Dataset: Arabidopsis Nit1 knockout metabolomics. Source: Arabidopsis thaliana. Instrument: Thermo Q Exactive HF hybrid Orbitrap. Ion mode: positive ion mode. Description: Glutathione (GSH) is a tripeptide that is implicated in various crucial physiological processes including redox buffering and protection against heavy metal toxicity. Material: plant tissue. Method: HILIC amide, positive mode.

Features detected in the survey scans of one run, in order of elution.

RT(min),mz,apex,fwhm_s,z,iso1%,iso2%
4.21,189.1276,4.0e6,9,-,-,-
4.21,289.0558,3.5e6,13,-,-,-
4.21,306.1187,1.6e6,12,-,-,-
4.21,323.2585,1.4e6,15,-,-,-
4.23,131.0493,5.2e6,3,-,-,-
4.24,207.1383,4.7e6,16,1,13,-
4.24,127.0391,4.2e6,16,1,6,-
4.24,219.1018,2.9e6,11,1,11,-
4.24,280.1394,1.5e6,13,-,-,-
4.24,118.0653,2.1e6,9,-,-,-
4.26,380.1920,7.5e6,15,-,-,-
4.26,144.9823,4.5e6,78,-,-,-
4.26,236.1132,3.3e6,6,-,-,-
4.26,130.0500,2.2e6,12,-,-,-
4.26,261.1337,2.0e6,4,1,15,-
4.26,115.0755,1.4e6,6,-,-,-
4.26,418.2077,1.3e6,8,1,19,-
4.28,243.1230,2.7e6,5,-,-,-
4.28,225.1124,2.4e6,6,-,-,-
4.28,151.0755,1.6e6,8,-,-,-
4.28,207.1018,1.5e6,5,1,12,-
4.28,298.0561,1.3e6,15,1,14,-
4.29,540.2447,6.2e6,9,1,29,-
4.29,102.1279,4.7e6,21,-,-,-
4.29,191.1028,1.3e6,8,-,-,-
4.31,104.1071,7.5e6,12,-,-,-
4.31,284.1132,1.6e6,11,1,17,-
4.31,221.1211,1.3e6,5,-,-,-
4.31,103.0544,4.2e6,2,1,8,-
4.31,365.1212,2.7e6,6,-,-,-
4.31,118.0653,2.4e6,4,-,-,-
4.31,319.1293,1.9e6,7,-,-,-
4.31,780.5544,1.5e6,5,1,41,-
4.32,758.5696,1.5e6,5,-,-,-
4.34,161.0599,8.2e6,6,1,10,-
4.34,268.1395,6.7e6,9,-,-,-
4.34,395.1318,5.4e6,8,1,19,3
4.34,321.1449,5.2e6,8,1,17,-
4.34,211.0968,5.0e6,8,1,13,-
4.34,103.0544,4.0e6,2,-,-,-
4.34,316.0667,3.4e6,14,1,17,-
4.34,180.0868,3.1e6,9,-,-,-
4.34,133.0649,2.7e6,8,1,11,-
4.34,164.0789,2.5e6,7,-,-,-
4.34,409.1838,2.4e6,8,1,20,-
4.34,369.1912,2.4e6,7,1,20,-
4.34,291.1740,2.3e6,8,1,18,-
4.34,756.5545,2.2e6,4,1,43,-
4.34,182.0814,2.1e6,8,1,11,-
4.34,89.0598,1.3e6,9,-,-,-
4.35,291.2361,2.4e6,6,1,17,-
4.37,192.0657,1.4e6,6,1,10,-
4.39,289.0922,8.3e6,11,1,13,-
4.39,318.1551,2.5e6,10,1,12,-
4.39,508.2033,1.6e6,5,1,21,-
4.39,111.0554,1.2e6,63,-,-,-
4.40,538.2290,3.5e6,8,1,32,-
4.40,130.1592,2.5e6,32,-,-,-
4.40,227.0917,1.5e6,9,1,11,-
4.40,503.1917,1.4e6,7,1,34,-
4.47,144.0657,7.7e6,2,-,-,-
4.49,144.0657,9.7e6,3,1,7,-
4.49,126.0551,4.0e6,5,1,6,-
4.49,130.1592,3.0e6,6,-,-,-
4.49,492.1507,2.8e6,7,1,28,6
4.49,257.1135,2.0e6,10,1,15,-
4.49,302.1238,1.8e6,9,1,14,-
4.50,138.1279,3.7e6,11,1,10,-
4.50,343.1757,3.2e6,6,1,18,-
4.50,218.1034,3.0e6,11,1,12,-
4.50,348.2022,2.5e6,6,1,17,-
4.50,361.1974,1.4e6,6,1,18,-
4.54,308.1321,1.2e6,6,1,25,-
4.55,130.1592,3.5e6,18,1,10,-
4.55,478.1241,2.6e6,12,-,-,-
4.55,130.0500,1.8e6,36,1,18,-
4.55,282.0977,1.6e6,7,1,15,-
4.56,166.0726,1.7e6,8,1,7,-
4.58,124.0395,3.1e6,1,-,-,-
4.58,279.1079,2.4e6,8,-,-,-
4.58,117.0548,1.9e6,8,1,5,-
4.59,296.1345,8.6e6,8,1,13,-
4.59,221.1210,1.3e6,5,1,14,-
4.60,280.1395,2.3e6,10,1,13,-
4.60,378.1765,2.2e6,10,-,-,-
4.62,267.1442,9.5e6,10,1,12,-
4.62,87.0806,2.5e6,7,1,7,-
4.62,146.9805,2.0e6,55,-,-,-
4.62,181.0531,1.8e6,6,-,-,-
4.63,210.0612,4.4e6,3,1,5,-
4.63,379.0964,1.4e6,5,1,24,-
4.64,254.1238,8.5e6,7,1,11,-
4.64,284.1708,7.8e6,11,-,-,-
4.64,404.1921,7.0e6,6,1,19,4
4.64,144.9823,4.4e6,29,-,-,-
4.64,162.0551,3.8e6,6,-,-,-
4.64,289.1262,3.3e6,4,1,13,-
4.64,145.0497,1.8e6,6,-,-,-
4.64,503.3221,1.6e6,5,1,25,-
4.64,237.0972,1.5e6,7,-,-,-
4.64,230.1393,1.5e6,18,-,-,-
4.64,85.0286,1.4e6,4,-,-,-
4.64,180.0869,1.3e6,6,-,-,-
4.64,225.1124,1.2e6,6,1,12,-
4.65,99.0442,3.6e6,4,1,5,-
4.65,88.0758,3.3e6,21,-,-,-
4.65,278.1239,2.1e6,10,1,11,-
4.65,303.1056,1.9e6,4,-,-,-
4.66,259.0793,2.3e6,4,-,-,-
4.66,409.1477,1.5e6,4,1,18,-
4.68,102.1279,6.5e6,20,-,-,-
4.69,199.1888,1.3e6,113,-,-,-
4.70,114.0664,2.2e6,6,-,-,-
4.70,163.1330,2.1e6,130,-,-,-
4.70,105.1106,3.4e6,3,-,-,-
4.70,219.1018,1.6e6,7,-,-,-
4.71,118.0821,6.5e6,6,1,5,-
4.71,540.2449,4.1e6,7,1,32,6
4.71,487.2121,2.2e6,4,1,19,-
4.71,388.1608,1.8e6,5,1,21,-
4.71,116.0792,1.7e6,5,-,-,-
4.71,343.2961,1.6e6,4,1,20,-
4.71,234.1601,1.3e6,4,-,-,-
4.71,464.2800,1.2e6,5,1,26,-
4.72,100.0759,8.8e6,5,-,-,-
4.73,224.0921,3.2e6,11,1,13,-
4.73,119.0894,1.3e6,6,-,-,-
4.74,399.2171,4.6e6,3,1,14,-
4.74,570.2189,2.2e6,8,1,31,-
4.74,409.1770,1.8e6,2,-,-,-
4.74,573.2858,1.7e6,5,1,36,-
4.74,377.1753,1.4e6,5,-,-,-
4.75,293.0992,4.1e6,5,1,17,9
4.75,306.1010,2.1e6,10,1,12,-
4.75,92.0371,1.4e6,2,-,-,-
4.76,267.0980,5.3e6,5,-,-,-
4.76,142.0865,2.6e6,4,-,-,-
4.76,538.2290,1.5e6,5,-,-,-
4.76,137.0460,1.4e6,7,-,-,-
4.76,102.1279,6.7e6,8,-,-,-
4.77,99.0442,2.1e6,3,-,-,-
4.79,200.0920,1.9e6,4,1,12,-
4.80,373.1286,3.8e6,5,1,24,6
4.80,366.2128,3.2e6,5,1,20,-
4.80,142.0865,3.0e6,6,1,9,-
4.80,305.1211,2.8e6,8,-,-,-
4.80,558.2817,1.9e6,22,1,44,-
4.80,355.1180,1.4e6,6,1,23,-
4.80,328.1971,1.4e6,8,1,15,-
4.80,121.0861,5.4e6,7,1,7,-
4.80,176.1106,2.6e6,7,1,8,-
4.81,433.1135,3.7e6,5,1,24,-
4.84,352.1607,3.4e6,5,1,15,-
4.84,171.0654,3.0e6,5,1,11,-
4.84,600.2294,1.9e6,6,1,27,-
4.85,350.1451,3.5e6,6,1,23,-
4.85,88.0758,3.2e6,3,-,-,-
4.85,204.1420,1.7e6,3,1,12,-
4.86,124.1122,2.4e6,7,1,12,-
4.86,204.0877,2.1e6,7,1,11,13
4.86,481.1349,1.6e6,7,1,26,17
4.86,409.1476,1.4e6,6,1,24,-
4.86,284.1708,6.9e6,9,1,12,-
4.86,354.1764,3.0e6,6,-,-,-
4.86,177.0661,2.9e6,13,-,-,-
4.87,104.1101,7.2e6,7,-,-,-
4.88,516.1807,2.3e6,7,-,-,-
4.89,267.1442,5.1e6,9,1,13,-
4.90,114.0664,3.7e6,3,1,6,-
4.90,289.1262,2.4e6,5,1,10,-
4.92,326.1240,8.0e6,6,1,17,2
4.92,102.1280,7.3e6,8,-,-,-
4.92,207.0655,3.4e6,7,1,13,-
4.92,231.1342,2.7e6,5,1,14,-
4.92,296.0981,1.8e6,9,-,-,-
4.92,156.1021,1.7e6,7,-,-,-
4.92,128.1071,1.3e6,5,-,-,-
4.92,207.1054,4.1e6,4,1,11,5
4.92,371.1455,3.8e6,5,1,17,2
4.92,88.0758,3.2e6,14,-,-,-
4.92,189.0947,3.0e6,4,1,8,-
4.92,420.2233,1.6e6,4,1,19,-
4.93,720.5549,2.3e6,8,-,-,-
4.94,153.1276,2.8e6,10,1,12,-
4.94,192.0657,2.5e6,5,1,10,-
4.94,175.1483,2.1e6,5,1,11,-
4.94,343.1757,1.6e6,5,1,18,-
4.95,302.1238,1.1e7,4,1,14,-
4.95,141.0660,7.3e6,5,1,7,-
4.95,314.1813,2.5e6,4,1,14,-
4.95,100.1122,2.3e6,3,-,-,-
4.95,474.2341,1.9e6,5,1,26,-
4.95,191.1433,1.8e6,13,-,-,-
4.95,308.1324,1.6e6,6,1,26,-
4.95,275.0765,1.4e6,5,1,14,-
4.95,319.1369,1.4e6,3,-,-,-
4.95,209.1539,1.3e6,5,-,-,-
4.96,113.1636,1.1e7,2,-,-,-
4.96,457.2073,1.9e6,6,1,28,-
4.96,377.1609,1.3e6,3,-,-,-
